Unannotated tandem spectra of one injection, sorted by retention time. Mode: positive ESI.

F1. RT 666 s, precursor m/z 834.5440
mz 101.0686 abund 19
mz 124.0792 abund 16
mz 177.1121 abund 16
mz 184.0708 abund 60
mz 193.1512 abund 16
mz 204.1135 abund 16
mz 216.9195 abund 23
mz 277.1052 abund 14
mz 295.1133 abund 77
mz 296.1176 abund 26
mz 297.1283 abund 25
mz 306.1639 abund 18
mz 319.1137 abund 15
mz 334.1621 abund 27
mz 352.1730 abund 20
mz 355.1613 abund 16
mz 360.1917 abund 19
mz 546.4585 abund 16
mz 575.3833 abund 15
mz 601.3741 abund 15
mz 648.4452 abund 21
mz 671.7189 abund 16
mz 771.5658 abund 23
mz 830.5752 abund 94
mz 831.5799 abund 100
mz 831.6951 abund 18
mz 832.5795 abund 52
mz 834.5419 abund 70

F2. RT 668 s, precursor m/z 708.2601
mz 87.9756 abund 8
mz 138.0963 abund 8
mz 145.0956 abund 8
mz 184.0687 abund 38
mz 185.0682 abund 13
mz 223.2054 abund 7
mz 248.7944 abund 8
mz 280.1531 abund 7
mz 362.1819 abund 7
mz 371.3570 abund 8
mz 394.9904 abund 8
mz 418.1771 abund 10
mz 435.3008 abund 8
mz 550.4107 abund 14
mz 564.3864 abund 7
mz 594.5219 abund 7
mz 641.5057 abund 25
mz 647.4431 abund 20
mz 648.4458 abund 7
mz 658.6127 abund 9
mz 667.2334 abund 100
mz 668.2335 abund 26
mz 669.2310 abund 28
mz 669.3185 abund 8
mz 670.2374 abund 22
mz 685.2336 abund 9
mz 686.2639 abund 10
mz 703.8617 abund 9

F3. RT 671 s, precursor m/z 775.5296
mz 87.0381 abund 11
mz 131.0694 abund 12
mz 146.9770 abund 21
mz 148.0847 abund 11
mz 152.0799 abund 17
mz 156.1358 abund 10
mz 184.0711 abund 28
mz 197.0656 abund 8
mz 207.1028 abund 9
mz 307.0737 abund 17
mz 310.2021 abund 10
mz 346.7136 abund 10
mz 389.3363 abund 8
mz 405.2325 abund 13
mz 465.2631 abund 9
mz 475.3727 abund 9
mz 490.3820 abund 9
mz 596.4756 abund 9
mz 623.5073 abund 9
mz 633.5625 abund 11
mz 641.4941 abund 9
mz 642.5309 abund 15
mz 675.5287 abund 9
mz 721.4869 abund 13
mz 756.5549 abund 9
mz 773.5837 abund 13
mz 773.6371 abund 17
mz 775.5259 abund 100

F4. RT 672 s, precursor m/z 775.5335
mz 109.9098 abund 10
mz 131.0675 abund 10
mz 184.0701 abund 19
mz 226.9455 abund 8
mz 241.1375 abund 9
mz 274.1038 abund 8
mz 307.0702 abund 16
mz 330.2212 abund 9
mz 331.1756 abund 9
mz 332.2219 abund 8
mz 451.2680 abund 10
mz 470.4285 abund 9
mz 573.3646 abund 9
mz 595.4630 abund 9
mz 597.4777 abund 10
mz 608.4953 abund 8
mz 641.5152 abund 14
mz 645.3850 abund 11
mz 649.4576 abund 9
mz 652.6728 abund 10
mz 663.3964 abund 11
mz 692.5266 abund 9
mz 721.4765 abund 16
mz 745.5304 abund 9
mz 756.5406 abund 9
mz 771.5817 abund 16
mz 773.6358 abund 13
mz 775.5267 abund 100

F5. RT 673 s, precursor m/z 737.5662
mz 114.0987 abund 12
mz 151.0318 abund 14
mz 153.0591 abund 11
mz 164.0025 abund 17
mz 181.0497 abund 26
mz 184.0695 abund 56
mz 189.1493 abund 12
mz 239.0849 abund 24
mz 251.0881 abund 61
mz 253.0689 abund 25
mz 254.0970 abund 11
mz 258.1482 abund 27
mz 269.1015 abund 40
mz 271.0780 abund 13
mz 302.1388 abund 22
mz 306.1294 abund 36
mz 308.1454 abund 100
mz 309.1888 abund 13
mz 326.1542 abund 23
mz 348.1403 abund 18
mz 404.2032 abund 23
mz 405.2095 abund 16
mz 438.2729 abund 13
mz 550.4166 abund 12
mz 597.4819 abund 12
mz 672.6246 abund 19
mz 735.4684 abund 12
mz 735.5083 abund 27

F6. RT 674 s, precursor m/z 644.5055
mz 153.0513 abund 16
mz 163.0705 abund 13
mz 167.0734 abund 13
mz 177.0517 abund 16
mz 181.0468 abund 37
mz 183.0612 abund 15
mz 185.0775 abund 14
mz 191.0668 abund 14
mz 193.0443 abund 39
mz 195.0628 abund 53
mz 207.0547 abund 13
mz 209.0764 abund 24
mz 211.0589 abund 47
mz 213.0734 abund 100
mz 214.0764 abund 23
mz 231.0841 abund 26
mz 235.0604 abund 21
mz 253.0692 abund 82
mz 254.0697 abund 21
mz 271.0782 abund 16
mz 279.1466 abund 15
mz 309.1348 abund 17
mz 327.1332 abund 13
mz 391.2800 abund 18
mz 423.2004 abund 15
mz 535.3224 abund 61
mz 536.3447 abund 17
mz 591.3789 abund 13

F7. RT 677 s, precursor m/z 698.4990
mz 63.9779 abund 19
mz 117.0696 abund 16
mz 119.0815 abund 100
mz 135.0814 abund 17
mz 179.1791 abund 18
mz 200.9815 abund 16
mz 244.1012 abund 17
mz 254.1921 abund 20
mz 264.2661 abund 20
mz 279.1232 abund 20
mz 289.1049 abund 32
mz 302.0058 abund 18
mz 302.9877 abund 20
mz 309.1190 abund 19
mz 318.2094 abund 17
mz 326.0194 abund 17
mz 397.2425 abund 17
mz 413.3164 abund 31
mz 465.2737 abund 17
mz 473.0415 abund 16
mz 565.2097 abund 16
mz 597.1873 abund 17
mz 611.4570 abund 17
mz 632.4935 abund 28
mz 681.4750 abund 17
mz 694.6160 abund 16
mz 695.5024 abund 17
mz 695.6249 abund 40

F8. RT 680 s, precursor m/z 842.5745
mz 101.0666 abund 6
mz 121.0981 abund 6
mz 124.0828 abund 11
mz 184.0746 abund 6
mz 206.9093 abund 6
mz 207.9945 abund 6
mz 226.1501 abund 8
mz 277.2003 abund 6
mz 282.1371 abund 6
mz 301.1566 abund 6
mz 331.1762 abund 6
mz 346.1664 abund 6
mz 346.2305 abund 6
mz 347.1636 abund 8
mz 364.1818 abund 7
mz 366.1738 abund 6
mz 450.2813 abund 6
mz 498.2917 abund 6
mz 650.3705 abund 7
mz 721.4750 abund 7
mz 780.5477 abund 9
mz 781.5480 abund 7
mz 782.5590 abund 15
mz 783.5543 abund 7
mz 784.5484 abund 6
mz 788.5158 abund 7
mz 840.6653 abund 9
mz 842.5739 abund 100

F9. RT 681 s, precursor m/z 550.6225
mz 78.0803 abund 13
mz 111.1096 abund 14
mz 121.0959 abund 10
mz 184.9793 abund 9
mz 185.1354 abund 11
mz 193.0131 abund 14
mz 195.0234 abund 13
mz 226.0215 abund 10
mz 233.0237 abund 11
mz 253.2676 abund 11
mz 255.1535 abund 10
mz 264.2664 abund 22
mz 265.2647 abund 12
mz 283.1699 abund 9
mz 295.1359 abund 14
mz 295.2657 abund 9
mz 295.3101 abund 13
mz 298.3391 abund 21
mz 312.0339 abund 9
mz 317.1784 abund 10
mz 343.3144 abund 10
mz 413.0837 abund 9
mz 464.8881 abund 10
mz 475.2840 abund 8
mz 485.4269 abund 8
mz 505.4394 abund 10
mz 548.5403 abund 8
mz 550.6277 abund 100

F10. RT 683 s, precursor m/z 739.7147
mz 101.0861 abund 18
mz 102.1400 abund 6
mz 205.1218 abund 14
mz 251.1354 abund 66
mz 252.1405 abund 6
mz 253.1162 abund 7
mz 262.1900 abund 16
mz 263.1918 abund 6
mz 269.1514 abund 41
mz 280.2092 abund 16
mz 290.1906 abund 17
mz 306.1919 abund 9
mz 308.2045 abund 100
mz 309.2082 abund 15
mz 311.1690 abund 8
mz 326.2191 abund 12
mz 381.2957 abund 11
mz 420.3567 abund 7
mz 551.5222 abund 7
mz 575.5347 abund 8
mz 576.5369 abund 8
mz 597.5918 abund 9
mz 615.5965 abund 6
mz 628.5583 abund 6
mz 672.7499 abund 11
mz 673.7543 abund 7
mz 684.6130 abund 8
mz 739.7049 abund 13

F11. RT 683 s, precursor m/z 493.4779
mz 110.0893 abund 15
mz 123.1293 abund 14
mz 124.1019 abund 10
mz 158.9888 abund 17
mz 161.0814 abund 16
mz 178.9282 abund 15
mz 208.0999 abund 12
mz 223.2037 abund 15
mz 237.1528 abund 15
mz 258.0523 abund 19
mz 269.1874 abund 10
mz 292.3431 abund 10
mz 318.8473 abund 11
mz 341.9000 abund 10
mz 348.1039 abund 14
mz 365.2366 abund 16
mz 381.3315 abund 12
mz 382.3344 abund 53
mz 405.2476 abund 14
mz 405.3593 abund 14
mz 422.4517 abund 11
mz 426.2687 abund 14
mz 433.3788 abund 14
mz 435.8159 abund 11
mz 447.5189 abund 10
mz 477.4919 abund 11
mz 487.2596 abund 10
mz 493.4756 abund 100

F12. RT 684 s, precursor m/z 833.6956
mz 101.0838 abund 18
mz 122.9859 abund 18
mz 127.0965 abund 17
mz 184.1030 abund 46
mz 193.8405 abund 15
mz 239.1389 abund 27
mz 253.1225 abund 16
mz 277.1632 abund 23
mz 279.1761 abund 17
mz 281.0962 abund 18
mz 294.1646 abund 17
mz 295.1705 abund 19
mz 300.2120 abund 19
mz 318.2274 abund 55
mz 319.2282 abund 16
mz 327.2563 abund 18
mz 328.2183 abund 26
mz 346.2295 abund 100
mz 355.1328 abund 32
mz 356.1492 abund 16
mz 364.2416 abund 88
mz 404.3232 abund 18
mz 476.3896 abund 16
mz 491.4949 abund 17
mz 829.7510 abund 20
mz 830.7399 abund 31
mz 831.7343 abund 63
mz 833.6922 abund 83

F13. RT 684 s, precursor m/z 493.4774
mz 67.9426 abund 8
mz 95.0979 abund 7
mz 117.0893 abund 8
mz 139.0211 abund 9
mz 200.8950 abund 6
mz 208.9202 abund 7
mz 223.0664 abund 9
mz 223.1736 abund 7
mz 226.8774 abund 9
mz 233.0215 abund 8
mz 247.0444 abund 10
mz 269.1386 abund 7
mz 269.1822 abund 28
mz 284.9081 abund 8
mz 298.3383 abund 7
mz 299.1390 abund 6
mz 300.0062 abund 7
mz 322.2822 abund 8
mz 372.3932 abund 6
mz 377.4516 abund 7
mz 381.3296 abund 94
mz 382.3351 abund 20
mz 382.4235 abund 9
mz 397.2211 abund 7
mz 408.8570 abund 7
mz 449.5132 abund 7
mz 491.4984 abund 12
mz 493.4778 abund 100

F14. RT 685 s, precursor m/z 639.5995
mz 100.8717 abund 11
mz 117.1065 abund 12
mz 121.0857 abund 12
mz 135.0945 abund 10
mz 165.0848 abund 11
mz 179.1015 abund 20
mz 192.1743 abund 11
mz 197.1169 abund 23
mz 203.1670 abund 11
mz 207.0997 abund 26
mz 208.1022 abund 12
mz 211.0898 abund 12
mz 218.1585 abund 20
mz 225.1140 abund 100
mz 225.1433 abund 19
mz 226.1158 abund 12
mz 252.3063 abund 10
mz 264.2167 abund 10
mz 265.3004 abund 11
mz 284.3177 abund 10
mz 309.3270 abund 12
mz 311.3463 abund 15
mz 353.3862 abund 13
mz 384.3972 abund 11
mz 436.9815 abund 11
mz 454.4627 abund 11
mz 525.0242 abund 10
mz 637.6289 abund 11

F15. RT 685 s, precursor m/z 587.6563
mz 66.9124 abund 10
mz 90.9872 abund 11
mz 109.1190 abund 11
mz 133.1007 abund 13
mz 136.1434 abund 13
mz 137.1590 abund 8
mz 163.0272 abund 11
mz 167.1398 abund 10
mz 187.1199 abund 9
mz 232.1331 abund 10
mz 255.1025 abund 9
mz 282.2297 abund 7
mz 284.3077 abund 8
mz 387.4084 abund 10
mz 414.2646 abund 9
mz 425.4714 abund 11
mz 443.4304 abund 7
mz 514.3689 abund 11
mz 516.4271 abund 7
mz 519.3997 abund 9
mz 532.5677 abund 11
mz 533.5913 abund 8
mz 572.7323 abund 10
mz 584.6024 abund 10
mz 584.7218 abund 10
mz 585.7211 abund 9
mz 585.8193 abund 8
mz 587.6597 abund 100

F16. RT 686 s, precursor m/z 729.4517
mz 151.1493 abund 9
mz 164.8370 abund 11
mz 177.1129 abund 10
mz 184.0706 abund 22
mz 216.9217 abund 10
mz 225.0746 abund 16
mz 294.1361 abund 10
mz 306.2389 abund 10
mz 337.1651 abund 10
mz 340.2087 abund 12
mz 403.2561 abund 13
mz 452.3310 abund 14
mz 543.4877 abund 13
mz 577.2260 abund 10
mz 589.5137 abund 12
mz 601.4492 abund 11
mz 602.4506 abund 17
mz 616.5065 abund 10
mz 618.3833 abund 10
mz 627.5291 abund 10
mz 661.4620 abund 100
mz 662.4709 abund 33
mz 666.5258 abund 10
mz 667.4832 abund 20
mz 673.6218 abund 11
mz 688.4744 abund 10
mz 727.4512 abund 15
mz 727.5450 abund 14

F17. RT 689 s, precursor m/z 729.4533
mz 94.0578 abund 16
mz 95.0747 abund 17
mz 101.0689 abund 18
mz 144.0733 abund 16
mz 177.0862 abund 16
mz 179.0679 abund 16
mz 182.0763 abund 18
mz 191.1071 abund 17
mz 205.1045 abund 25
mz 207.0710 abund 24
mz 225.0723 abund 28
mz 226.0775 abund 16
mz 243.0843 abund 19
mz 347.2828 abund 16
mz 382.2164 abund 32
mz 400.2406 abund 16
mz 425.2786 abund 16
mz 532.3096 abund 17
mz 542.4797 abund 16
mz 543.4979 abund 28
mz 554.4044 abund 23
mz 611.3065 abund 19
mz 658.4971 abund 37
mz 659.5132 abund 17
mz 661.4681 abund 100
mz 662.4621 abund 33
mz 666.5435 abund 27
mz 727.6451 abund 17

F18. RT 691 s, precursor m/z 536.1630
mz 147.0595 abund 15
mz 149.0406 abund 30
mz 186.7963 abund 12
mz 207.0267 abund 17
mz 224.0588 abund 17
mz 225.0361 abund 16
mz 262.2498 abund 35
mz 281.0474 abund 29
mz 281.2865 abund 12
mz 282.0465 abund 42
mz 282.2736 abund 54
mz 283.0458 abund 19
mz 283.2800 abund 13
mz 299.0589 abund 100
mz 299.3020 abund 26
mz 300.0568 abund 39
mz 301.0539 abund 15
mz 326.9622 abund 15
mz 341.0128 abund 17
mz 344.9708 abund 25
mz 359.0219 abund 13
mz 398.9938 abund 16
mz 415.0332 abund 22
mz 417.0298 abund 20
mz 447.4361 abund 11
mz 504.1105 abund 13
mz 533.3516 abund 12
mz 534.4670 abund 12

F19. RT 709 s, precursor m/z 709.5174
mz 62.9138 abund 8
mz 101.0267 abund 6
mz 119.0808 abund 9
mz 122.0868 abund 6
mz 123.0870 abund 16
mz 124.0827 abund 100
mz 125.0813 abund 19
mz 133.0898 abund 7
mz 184.0716 abund 8
mz 185.0868 abund 6
mz 185.1274 abund 6
mz 185.8801 abund 6
mz 233.0194 abund 6
mz 257.2282 abund 8
mz 264.1191 abund 7
mz 276.1257 abund 6
mz 311.2444 abund 6
mz 363.2014 abund 6
mz 366.2500 abund 9
mz 418.2555 abund 7
mz 497.9457 abund 6
mz 530.3856 abund 12
mz 575.4257 abund 10
mz 587.4354 abund 7
mz 589.5512 abund 8
mz 637.4908 abund 7
mz 706.5255 abund 17
mz 707.5178 abund 20

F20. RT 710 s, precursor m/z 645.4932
mz 89.0514 abund 7
mz 90.0504 abund 8
mz 95.0823 abund 7
mz 177.0908 abund 7
mz 193.1102 abund 7
mz 193.9121 abund 7
mz 210.1537 abund 11
mz 235.1502 abund 7
mz 258.0039 abund 8
mz 263.2318 abund 8
mz 264.2674 abund 8
mz 280.2642 abund 13
mz 280.2941 abund 7
mz 286.9868 abund 7
mz 302.1343 abund 7
mz 321.2921 abund 8
mz 371.2284 abund 7
mz 392.3219 abund 8
mz 416.2502 abund 7
mz 489.4261 abund 8
mz 538.5143 abund 7
mz 575.4247 abund 18
mz 575.5228 abund 10
mz 587.5699 abund 7
mz 608.4202 abund 100
mz 609.4249 abund 7
mz 637.6436 abund 7
mz 643.6029 abund 8

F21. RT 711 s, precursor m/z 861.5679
mz 119.0842 abund 16
mz 123.9611 abund 16
mz 136.0183 abund 15
mz 157.1193 abund 14
mz 176.0661 abund 16
mz 208.1092 abund 15
mz 217.1384 abund 17
mz 231.1913 abund 16
mz 278.1861 abund 21
mz 293.0972 abund 21
mz 295.1154 abund 19
mz 308.1866 abund 15
mz 311.1157 abund 63
mz 312.1064 abund 14
mz 313.1094 abund 14
mz 354.3077 abund 15
mz 364.1832 abund 14
mz 367.1407 abund 15
mz 408.1789 abund 28
mz 497.2982 abund 19
mz 500.3217 abund 17
mz 578.3724 abund 16
mz 590.3477 abund 15
mz 630.4992 abund 15
mz 736.4625 abund 15
mz 844.2227 abund 14
mz 859.6011 abund 21
mz 861.5681 abund 100

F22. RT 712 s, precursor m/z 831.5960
mz 101.0648 abund 6
mz 177.1151 abund 5
mz 184.0701 abund 25
mz 222.1058 abund 6
mz 236.1052 abund 6
mz 243.1199 abund 5
mz 249.1498 abund 6
mz 276.8664 abund 6
mz 281.0500 abund 8
mz 291.2083 abund 5
mz 299.0579 abund 8
mz 299.0906 abund 5
mz 307.0744 abund 8
mz 328.1700 abund 5
mz 355.0691 abund 6
mz 357.0699 abund 7
mz 381.1461 abund 5
mz 383.1502 abund 7
mz 481.1665 abund 5
mz 645.4961 abund 5
mz 646.4836 abund 6
mz 719.4865 abund 6
mz 722.4982 abund 9
mz 766.5792 abund 7
mz 771.6216 abund 9
mz 773.5168 abund 5
mz 828.5551 abund 6
mz 831.5960 abund 100

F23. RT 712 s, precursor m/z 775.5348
mz 49.9816 abund 10
mz 89.0551 abund 8
mz 140.0615 abund 8
mz 146.9748 abund 15
mz 184.0694 abund 10
mz 190.1051 abund 7
mz 199.1037 abund 9
mz 219.0647 abund 9
mz 221.0724 abund 10
mz 265.0733 abund 12
mz 266.0647 abund 7
mz 291.1880 abund 9
mz 320.1740 abund 9
mz 341.2259 abund 8
mz 361.1890 abund 7
mz 363.2888 abund 8
mz 391.2435 abund 7
mz 455.3328 abund 8
mz 479.3717 abund 7
mz 479.4586 abund 9
mz 485.4451 abund 9
mz 535.4322 abund 8
mz 721.5314 abund 7
mz 772.5860 abund 8
mz 772.6356 abund 7
mz 773.5753 abund 8
mz 773.6550 abund 9
mz 775.5329 abund 100

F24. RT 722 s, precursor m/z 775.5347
mz 133.0808 abund 5
mz 135.0766 abund 6
mz 157.0698 abund 5
mz 184.0688 abund 10
mz 204.0685 abund 5
mz 221.0779 abund 12
mz 236.0992 abund 5
mz 239.0869 abund 11
mz 240.0931 abund 6
mz 267.0847 abund 16
mz 285.0926 abund 20
mz 286.1008 abund 7
mz 308.0780 abund 5
mz 323.1529 abund 5
mz 341.1588 abund 10
mz 381.1573 abund 5
mz 383.1679 abund 7
mz 397.2220 abund 6
mz 453.2780 abund 6
mz 551.2941 abund 6
mz 608.3519 abund 5
mz 717.5247 abund 5
mz 718.5356 abund 6
mz 719.4521 abund 8
mz 721.4678 abund 9
mz 772.5831 abund 5
mz 773.5739 abund 8
mz 775.5312 abund 100

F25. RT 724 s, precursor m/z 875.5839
mz 157.1166 abund 10
mz 231.1065 abund 7
mz 259.1382 abund 6
mz 279.1362 abund 6
mz 287.0954 abund 7
mz 305.0984 abund 9
mz 305.9706 abund 8
mz 323.1088 abund 11
mz 324.1112 abund 6
mz 324.1567 abund 8
mz 356.9952 abund 6
mz 420.1980 abund 8
mz 420.2615 abund 9
mz 510.3154 abund 7
mz 659.5934 abund 6
mz 751.5176 abund 6
mz 762.5020 abund 8
mz 808.5681 abund 8
mz 810.5753 abund 9
mz 812.5932 abund 7
mz 815.5605 abund 11
mz 816.5733 abund 6
mz 846.7880 abund 7
mz 871.5992 abund 8
mz 871.6495 abund 8
mz 872.6207 abund 52
mz 873.6234 abund 12
mz 875.5818 abund 100

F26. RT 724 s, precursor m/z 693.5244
mz 99.0797 abund 16
mz 178.1187 abund 16
mz 200.1114 abund 22
mz 215.1186 abund 15
mz 216.9243 abund 16
mz 242.8478 abund 14
mz 254.1031 abund 18
mz 299.1517 abund 22
mz 340.3882 abund 16
mz 342.2135 abund 15
mz 364.2206 abund 14
mz 416.4313 abund 17
mz 418.3646 abund 16
mz 455.2043 abund 15
mz 490.0096 abund 19
mz 503.2333 abund 14
mz 511.2610 abund 14
mz 516.2897 abund 15
mz 530.0944 abund 17
mz 555.3840 abund 16
mz 576.4847 abund 14
mz 577.5178 abund 21
mz 623.3821 abund 27
mz 624.4045 abund 32
mz 679.6553 abund 19
mz 690.5980 abund 18
mz 691.4529 abund 15
mz 693.5245 abund 100

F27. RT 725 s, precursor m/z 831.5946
mz 76.9898 abund 21
mz 87.0405 abund 16
mz 164.0012 abund 14
mz 164.0242 abund 15
mz 184.0700 abund 25
mz 207.1300 abund 14
mz 217.0832 abund 16
mz 239.0900 abund 14
mz 250.0797 abund 14
mz 264.2629 abund 27
mz 267.0866 abund 14
mz 270.0879 abund 14
mz 309.0918 abund 27
mz 349.9513 abund 16
mz 356.0633 abund 13
mz 398.1949 abund 16
mz 657.4633 abund 17
mz 658.6157 abund 14
mz 719.4828 abund 16
mz 725.5156 abund 13
mz 772.4992 abund 13
mz 773.5671 abund 14
mz 775.5311 abund 14
mz 777.5698 abund 13
mz 793.0119 abund 13
mz 827.5601 abund 15
mz 829.6111 abund 17
mz 831.6000 abund 100

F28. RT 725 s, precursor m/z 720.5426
mz 95.0824 abund 17
mz 115.0694 abund 13
mz 161.1219 abund 14
mz 184.0721 abund 35
mz 185.1142 abund 15
mz 186.1217 abund 13
mz 197.1171 abund 15
mz 217.9188 abund 13
mz 229.1349 abund 20
mz 295.1673 abund 13
mz 302.8120 abund 14
mz 342.1852 abund 14
mz 357.1692 abund 12
mz 409.3999 abund 16
mz 433.3225 abund 12
mz 436.2675 abund 17
mz 496.2940 abund 14
mz 542.4866 abund 14
mz 546.3994 abund 13
mz 577.5133 abund 46
mz 606.5313 abund 12
mz 608.4181 abund 33
mz 609.5370 abund 14
mz 609.9404 abund 12
mz 631.8689 abund 13
mz 716.4573 abund 13
mz 718.6152 abund 13
mz 720.5380 abund 100

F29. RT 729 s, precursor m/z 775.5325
mz 82.9388 abund 6
mz 133.0782 abund 6
mz 146.9807 abund 11
mz 177.0168 abund 7
mz 184.0708 abund 9
mz 203.1222 abund 6
mz 239.0801 abund 6
mz 249.0731 abund 8
mz 262.0777 abund 6
mz 263.1054 abund 6
mz 267.0821 abund 30
mz 268.0892 abund 13
mz 269.0916 abund 7
mz 304.1202 abund 6
mz 341.1611 abund 8
mz 391.2250 abund 7
mz 552.2780 abund 6
mz 575.4995 abund 7
mz 597.4821 abund 6
mz 603.3972 abund 6
mz 664.4055 abund 7
mz 665.4267 abund 6
mz 666.4201 abund 11
mz 716.5191 abund 9
mz 721.4626 abund 6
mz 772.9293 abund 6
mz 773.6203 abund 8
mz 775.5293 abund 100

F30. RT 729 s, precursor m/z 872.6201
mz 122.9669 abund 8
mz 191.9236 abund 8
mz 277.1061 abund 11
mz 278.1060 abund 7
mz 280.9794 abund 7
mz 287.0847 abund 19
mz 288.0850 abund 7
mz 304.7168 abund 8
mz 305.0965 abund 15
mz 315.1528 abund 7
mz 323.1098 abund 100
mz 324.1142 abund 15
mz 362.1538 abund 18
mz 363.1663 abund 8
mz 379.1703 abund 14
mz 382.1578 abund 7
mz 397.1804 abund 8
mz 398.1873 abund 8
mz 435.2187 abund 8
mz 437.2464 abund 12
mz 481.3182 abund 7
mz 808.5764 abund 10
mz 813.5948 abund 9
mz 815.5535 abund 12
mz 816.5653 abund 10
mz 870.6079 abund 16
mz 870.6883 abund 11
mz 872.6182 abund 76

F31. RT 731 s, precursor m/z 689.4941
mz 45.9453 abund 12
mz 103.0328 abund 16
mz 133.0875 abund 12
mz 147.0108 abund 14
mz 155.1768 abund 15
mz 191.0297 abund 13
mz 193.0518 abund 15
mz 195.0596 abund 15
mz 216.9212 abund 12
mz 231.1491 abund 15
mz 239.0496 abund 12
mz 240.0587 abund 19
mz 265.2511 abund 15
mz 311.1673 abund 12
mz 367.1750 abund 12
mz 420.8901 abund 12
mz 421.9185 abund 15
mz 425.8600 abund 15
mz 450.3827 abund 14
mz 478.0228 abund 12
mz 502.5120 abund 12
mz 577.3683 abund 41
mz 578.3711 abund 20
mz 580.3823 abund 13
mz 583.2066 abund 14
mz 630.4595 abund 15
mz 686.6610 abund 12
mz 689.4980 abund 100

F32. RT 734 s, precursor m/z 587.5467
mz 108.9944 abund 14
mz 123.1121 abund 12
mz 130.1652 abund 13
mz 148.0364 abund 11
mz 151.0118 abund 15
mz 162.0104 abund 12
mz 164.1531 abund 10
mz 180.9524 abund 14
mz 184.8805 abund 11
mz 191.2021 abund 11
mz 216.9158 abund 17
mz 227.1458 abund 10
mz 265.0914 abund 9
mz 266.1768 abund 11
mz 283.2691 abund 13
mz 295.9618 abund 10
mz 304.2094 abund 13
mz 307.2961 abund 16
mz 312.0292 abund 13
mz 313.2102 abund 15
mz 343.2247 abund 10
mz 405.9536 abund 13
mz 411.3345 abund 10
mz 529.4067 abund 16
mz 583.3481 abund 14
mz 584.6183 abund 18
mz 585.4435 abund 23
mz 587.5396 abund 100

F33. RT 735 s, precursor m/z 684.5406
mz 125.0213 abund 9
mz 147.0423 abund 9
mz 149.0576 abund 33
mz 152.0036 abund 10
mz 167.0764 abund 8
mz 177.0490 abund 18
mz 178.0555 abund 10
mz 197.0528 abund 10
mz 206.1410 abund 11
mz 217.0889 abund 8
mz 221.0404 abund 15
mz 230.1409 abund 9
mz 239.0520 abund 100
mz 240.0573 abund 14
mz 241.0653 abund 12
mz 257.0702 abund 16
mz 266.1684 abund 8
mz 273.1214 abund 9
mz 295.1138 abund 29
mz 314.1272 abund 9
mz 315.1408 abund 16
mz 318.2950 abund 9
mz 336.3629 abund 9
mz 342.1886 abund 9
mz 401.2549 abund 8
mz 409.1783 abund 8
mz 449.2404 abund 11
mz 684.5352 abund 9

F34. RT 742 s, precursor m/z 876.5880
mz 87.0367 abund 44
mz 134.0110 abund 35
mz 150.0587 abund 34
mz 194.7765 abund 43
mz 268.9549 abund 53
mz 287.0919 abund 48
mz 305.0992 abund 34
mz 323.1079 abund 82
mz 324.1034 abund 39
mz 325.1300 abund 37
mz 361.1470 abund 36
mz 363.9215 abund 36
mz 374.1512 abund 48
mz 397.2070 abund 40
mz 433.2431 abund 39
mz 460.7739 abund 37
mz 607.6045 abund 34
mz 746.9766 abund 43
mz 808.5803 abund 85
mz 808.9261 abund 34
mz 809.5878 abund 39
mz 810.5897 abund 46
mz 811.5975 abund 37
mz 816.5872 abund 40
mz 872.6137 abund 73
mz 873.6213 abund 100
mz 873.7496 abund 36
mz 874.6341 abund 46

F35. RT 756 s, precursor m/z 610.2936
mz 147.0874 abund 11
mz 149.0702 abund 10
mz 167.0837 abund 11
mz 221.1223 abund 42
mz 222.1244 abund 7
mz 239.1356 abund 43
mz 241.1317 abund 10
mz 267.0425 abund 33
mz 281.0986 abund 30
mz 282.1004 abund 14
mz 285.0585 abund 45
mz 286.0603 abund 13
mz 299.1115 abund 45
mz 300.1147 abund 8
mz 346.0337 abund 6
mz 355.1325 abund 100
mz 355.1842 abund 6
mz 356.1349 abund 44
mz 357.1304 abund 20
mz 358.1299 abund 6
mz 373.1431 abund 6
mz 401.0544 abund 13
mz 402.0511 abund 18
mz 403.0513 abund 7
mz 415.1147 abund 16
mz 419.0664 abund 13
mz 421.0693 abund 6
mz 490.1469 abund 9

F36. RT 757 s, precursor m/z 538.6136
mz 79.0601 abund 6
mz 82.0724 abund 13
mz 107.0061 abund 6
mz 121.1177 abund 8
mz 123.1413 abund 7
mz 147.0345 abund 7
mz 155.8369 abund 6
mz 163.0287 abund 7
mz 239.0895 abund 7
mz 243.9993 abund 7
mz 247.0397 abund 6
mz 248.2850 abund 6
mz 252.3116 abund 14
mz 253.3164 abund 7
mz 253.9781 abund 6
mz 256.2961 abund 8
mz 262.2667 abund 6
mz 264.3144 abund 100
mz 265.3182 abund 23
mz 281.3469 abund 6
mz 282.3297 abund 30
mz 283.3287 abund 11
mz 285.2924 abund 7
mz 311.3690 abund 7
mz 343.2804 abund 6
mz 345.2983 abund 6
mz 421.3043 abund 6
mz 481.3004 abund 6

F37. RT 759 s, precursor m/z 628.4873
mz 90.9715 abund 9
mz 153.9930 abund 8
mz 155.1398 abund 11
mz 158.9539 abund 11
mz 191.0135 abund 9
mz 226.9545 abund 9
mz 230.9849 abund 10
mz 253.1035 abund 8
mz 267.2984 abund 10
mz 281.2400 abund 12
mz 283.0164 abund 9
mz 293.1657 abund 12
mz 326.2318 abund 9
mz 330.1284 abund 8
mz 401.0521 abund 10
mz 421.2781 abund 11
mz 447.9564 abund 9
mz 476.3905 abund 9
mz 495.3944 abund 10
mz 520.2511 abund 10
mz 545.3633 abund 9
mz 560.5006 abund 100
mz 560.5767 abund 9
mz 561.5089 abund 64
mz 561.7047 abund 15
mz 564.7335 abund 9
mz 586.5438 abund 9
mz 626.6671 abund 26

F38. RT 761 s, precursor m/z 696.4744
mz 163.0673 abund 8
mz 181.0434 abund 19
mz 209.0760 abund 10
mz 213.1906 abund 7
mz 235.0618 abund 10
mz 253.0699 abund 29
mz 254.0734 abund 11
mz 296.1757 abund 7
mz 305.1377 abund 7
mz 309.1282 abund 17
mz 311.1749 abund 8
mz 325.2072 abund 7
mz 327.1051 abund 8
mz 327.1385 abund 10
mz 363.1831 abund 8
mz 418.2441 abund 7
mz 424.3590 abund 8
mz 425.3891 abund 8
mz 428.3792 abund 8
mz 462.9451 abund 7
mz 542.0632 abund 8
mz 559.5681 abund 8
mz 560.4984 abund 100
mz 561.5046 abund 28
mz 562.5033 abund 9
mz 569.3076 abund 7
mz 639.5005 abund 7
mz 694.6348 abund 28

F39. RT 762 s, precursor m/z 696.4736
mz 117.0671 abund 13
mz 131.0673 abund 11
mz 164.0691 abund 11
mz 181.0461 abund 26
mz 181.0816 abund 11
mz 191.0641 abund 20
mz 207.0574 abund 11
mz 209.0768 abund 20
mz 216.1517 abund 11
mz 235.0524 abund 11
mz 243.8397 abund 10
mz 253.0672 abund 100
mz 264.2572 abund 10
mz 305.1708 abund 11
mz 309.1288 abund 46
mz 310.1311 abund 10
mz 315.3250 abund 10
mz 332.0440 abund 11
mz 421.2843 abund 10
mz 559.8519 abund 10
mz 560.4970 abund 84
mz 560.5934 abund 13
mz 561.5021 abund 50
mz 562.5075 abund 11
mz 563.5222 abund 13
mz 590.2203 abund 11
mz 693.4640 abund 16
mz 694.6244 abund 29

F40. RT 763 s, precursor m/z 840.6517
mz 104.9971 abund 9
mz 120.9643 abund 10
mz 129.0631 abund 13
mz 158.9582 abund 20
mz 163.0902 abund 9
mz 169.0489 abund 11
mz 207.0950 abund 12
mz 217.0825 abund 11
mz 220.0652 abund 10
mz 235.0929 abund 31
mz 244.2217 abund 12
mz 246.1454 abund 9
mz 246.1735 abund 9
mz 279.0836 abund 92
mz 279.1370 abund 14
mz 279.1689 abund 9
mz 280.0810 abund 32
mz 281.0815 abund 9
mz 297.0957 abund 100
mz 298.0990 abund 20
mz 311.2995 abund 11
mz 318.1234 abund 16
mz 336.1383 abund 26
mz 409.2215 abund 13
mz 442.2337 abund 9
mz 564.3719 abund 9
mz 651.4820 abund 15
mz 804.6439 abund 11

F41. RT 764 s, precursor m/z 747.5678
mz 99.8547 abund 7
mz 113.1279 abund 7
mz 131.0285 abund 12
mz 184.0671 abund 20
mz 210.9977 abund 7
mz 211.1161 abund 9
mz 211.9430 abund 7
mz 216.9260 abund 7
mz 226.9451 abund 7
mz 253.0673 abund 8
mz 307.2612 abund 7
mz 341.0735 abund 7
mz 342.3045 abund 7
mz 423.3249 abund 9
mz 473.1652 abund 7
mz 518.5538 abund 8
mz 560.4947 abund 15
mz 561.4953 abund 10
mz 605.5490 abund 11
mz 606.5519 abund 14
mz 633.4429 abund 19
mz 635.4387 abund 12
mz 636.4395 abund 9
mz 725.8486 abund 7
mz 742.6929 abund 8
mz 745.5555 abund 52
mz 745.7027 abund 7
mz 747.5688 abund 100

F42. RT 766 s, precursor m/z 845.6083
mz 124.0816 abund 4
mz 147.9836 abund 4
mz 149.9368 abund 5
mz 173.1159 abund 5
mz 175.8970 abund 4
mz 217.0854 abund 9
mz 235.0976 abund 4
mz 241.0715 abund 5
mz 279.0836 abund 12
mz 279.1295 abund 6
mz 280.0849 abund 7
mz 281.0912 abund 8
mz 297.0934 abund 14
mz 299.1062 abund 7
mz 412.2432 abund 4
mz 427.2428 abund 5
mz 560.5037 abund 8
mz 673.5008 abund 4
mz 721.4933 abund 5
mz 730.5283 abund 10
mz 733.4880 abund 5
mz 782.5627 abund 7
mz 785.5838 abund 5
mz 786.6458 abund 5
mz 842.6437 abund 14
mz 843.6420 abund 12
mz 843.7045 abund 5
mz 845.6102 abund 100

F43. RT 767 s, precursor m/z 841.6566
mz 87.0421 abund 15
mz 147.0082 abund 16
mz 179.1071 abund 10
mz 188.1307 abund 10
mz 216.9155 abund 14
mz 229.0709 abund 10
mz 233.0203 abund 10
mz 235.0950 abund 13
mz 279.0827 abund 93
mz 279.1395 abund 14
mz 280.0880 abund 13
mz 287.1778 abund 11
mz 297.0939 abund 100
mz 297.2019 abund 9
mz 298.1032 abund 14
mz 298.1417 abund 9
mz 336.1419 abund 13
mz 337.1482 abund 9
mz 391.1952 abund 9
mz 409.2164 abund 16
mz 410.2275 abund 11
mz 427.2342 abund 9
mz 539.3340 abund 10
mz 604.9995 abund 12
mz 703.5145 abund 13
mz 780.5381 abund 18
mz 785.5976 abund 10
mz 839.6667 abund 16

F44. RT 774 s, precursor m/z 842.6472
mz 143.0863 abund 12
mz 184.0654 abund 11
mz 189.0873 abund 13
mz 207.1009 abund 20
mz 235.0974 abund 16
mz 257.1606 abund 13
mz 261.0697 abund 22
mz 279.0838 abund 84
mz 281.0991 abund 22
mz 297.0946 abund 100
mz 297.1674 abund 12
mz 298.0958 abund 31
mz 299.1069 abund 11
mz 315.1017 abund 10
mz 349.3216 abund 11
mz 409.2224 abund 31
mz 410.2594 abund 10
mz 411.2263 abund 15
mz 488.3297 abund 11
mz 522.0735 abund 12
mz 597.4805 abund 11
mz 673.4705 abund 12
mz 703.5023 abund 21
mz 704.5139 abund 23
mz 729.4803 abund 12
mz 733.4810 abund 13
mz 785.5827 abund 11
mz 842.6438 abund 35

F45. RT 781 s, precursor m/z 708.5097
mz 162.0486 abund 8
mz 349.9572 abund 7
mz 434.2854 abund 7
mz 439.1985 abund 10
mz 449.0452 abund 8
mz 462.2846 abund 8
mz 480.2542 abund 10
mz 495.2632 abund 67
mz 495.3685 abund 8
mz 495.7998 abund 7
mz 496.2663 abund 26
mz 551.3272 abund 84
mz 552.3298 abund 51
mz 553.3342 abund 8
mz 554.3721 abund 7
mz 593.1609 abund 9
mz 607.3886 abund 97
mz 608.3920 abund 55
mz 609.3923 abund 23
mz 610.4030 abund 7
mz 639.4796 abund 7
mz 663.4497 abund 100
mz 663.5599 abund 11
mz 664.4534 abund 47
mz 665.4603 abund 18
mz 704.5095 abund 13
mz 704.5822 abund 7
mz 705.5176 abund 21

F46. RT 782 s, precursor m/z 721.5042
mz 109.1004 abund 3
mz 184.0698 abund 8
mz 184.0949 abund 3
mz 211.9982 abund 3
mz 247.1977 abund 4
mz 393.9991 abund 3
mz 495.2639 abund 8
mz 520.5027 abund 3
mz 531.3163 abund 4
mz 533.1646 abund 4
mz 542.4811 abund 5
mz 543.8300 abund 3
mz 551.3339 abund 12
mz 552.3323 abund 7
mz 575.5153 abund 4
mz 579.5330 abund 3
mz 604.1774 abund 3
mz 607.3892 abund 14
mz 608.3997 abund 9
mz 608.4850 abund 3
mz 609.3975 abund 7
mz 609.4367 abund 3
mz 663.4385 abund 8
mz 663.5244 abund 3
mz 664.4596 abund 4
mz 685.4351 abund 100
mz 686.4306 abund 5
mz 721.5107 abund 4

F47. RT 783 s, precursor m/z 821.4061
mz 154.1255 abund 8
mz 155.0836 abund 9
mz 156.1113 abund 8
mz 156.1331 abund 8
mz 157.0950 abund 17
mz 158.0672 abund 9
mz 159.0685 abund 11
mz 161.1053 abund 12
mz 162.0460 abund 8
mz 162.0986 abund 26
mz 184.0665 abund 11
mz 185.0997 abund 12
mz 185.1349 abund 9
mz 211.2116 abund 10
mz 226.9723 abund 12
mz 233.0169 abund 11
mz 279.0851 abund 15
mz 279.8969 abund 9
mz 336.8393 abund 10
mz 446.8948 abund 8
mz 489.0632 abund 8
mz 521.4011 abund 9
mz 608.4017 abund 8
mz 685.4316 abund 100
mz 686.4349 abund 66
mz 687.4303 abund 14
mz 693.9811 abund 9
mz 819.6238 abund 8

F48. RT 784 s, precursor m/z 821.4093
mz 134.0153 abund 10
mz 154.0914 abund 11
mz 155.0898 abund 9
mz 156.1123 abund 16
mz 156.1420 abund 18
mz 157.1315 abund 10
mz 158.0959 abund 11
mz 162.0984 abund 49
mz 163.0923 abund 14
mz 163.9981 abund 9
mz 178.1133 abund 11
mz 184.0736 abund 23
mz 184.8836 abund 10
mz 236.0983 abund 9
mz 244.0294 abund 10
mz 325.0935 abund 12
mz 500.3830 abund 10
mz 504.2504 abund 9
mz 549.6642 abund 9
mz 560.9916 abund 11
mz 592.4738 abund 11
mz 617.4926 abund 9
mz 628.5977 abund 10
mz 677.5456 abund 10
mz 685.4349 abund 100
mz 686.4418 abund 38
mz 687.4452 abund 24
mz 808.5745 abund 10

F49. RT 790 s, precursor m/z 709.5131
mz 83.0783 abund 12
mz 184.0675 abund 37
mz 185.0782 abund 13
mz 216.9157 abund 13
mz 271.9755 abund 11
mz 281.0927 abund 12
mz 283.0058 abund 13
mz 336.9349 abund 13
mz 337.1904 abund 14
mz 342.7655 abund 11
mz 355.1985 abund 14
mz 364.9002 abund 12
mz 402.9963 abund 13
mz 493.2806 abund 12
mz 495.2666 abund 67
mz 496.2660 abund 17
mz 497.2899 abund 14
mz 551.3251 abund 56
mz 551.3999 abund 20
mz 552.3245 abund 18
mz 572.5016 abund 12
mz 607.3902 abund 100
mz 608.3245 abund 12
mz 608.3958 abund 46
mz 663.4527 abund 56
mz 664.4559 abund 30
mz 665.5398 abund 12
mz 705.6678 abund 12

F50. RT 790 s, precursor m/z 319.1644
mz 95.0569 abund 14
mz 107.0423 abund 16
mz 108.0605 abund 10
mz 108.8516 abund 11
mz 110.0663 abund 12
mz 145.0863 abund 10
mz 173.0899 abund 8
mz 184.8865 abund 10
mz 199.0892 abund 12
mz 212.1084 abund 11
mz 213.1120 abund 22
mz 213.9308 abund 8
mz 214.1111 abund 11
mz 218.0943 abund 9
mz 225.0898 abund 10
mz 236.0999 abund 14
mz 237.1051 abund 19
mz 238.1117 abund 14
mz 251.1301 abund 9
mz 258.1278 abund 9
mz 276.1386 abund 10
mz 278.1328 abund 24
mz 279.1551 abund 21
mz 293.1616 abund 10
mz 302.1339 abund 7
mz 303.1260 abund 12
mz 317.1888 abund 10
mz 319.1629 abund 100

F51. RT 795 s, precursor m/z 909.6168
mz 102.8859 abund 13
mz 117.0852 abund 13
mz 124.0816 abund 30
mz 184.0730 abund 12
mz 202.0378 abund 13
mz 207.1189 abund 11
mz 247.1658 abund 100
mz 251.1565 abund 13
mz 283.0204 abund 27
mz 297.8379 abund 13
mz 320.8831 abund 13
mz 369.3356 abund 13
mz 400.8242 abund 12
mz 428.1290 abund 16
mz 475.0129 abund 11
mz 625.2614 abund 12
mz 627.5504 abund 13
mz 629.5432 abund 32
mz 651.5320 abund 11
mz 725.5516 abund 13
mz 756.5726 abund 12
mz 780.5795 abund 13
mz 781.5571 abund 18
mz 782.5538 abund 11
mz 785.5936 abund 13
mz 825.6323 abund 13
mz 853.6829 abund 12
mz 856.6088 abund 11

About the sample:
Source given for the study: Homo sapiens
Mass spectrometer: maXis
Preparation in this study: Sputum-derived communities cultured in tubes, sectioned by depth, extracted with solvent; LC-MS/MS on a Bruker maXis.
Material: sputum culture section
Data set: 3D WinCF Tubes
Keywords: cystic fibrosis
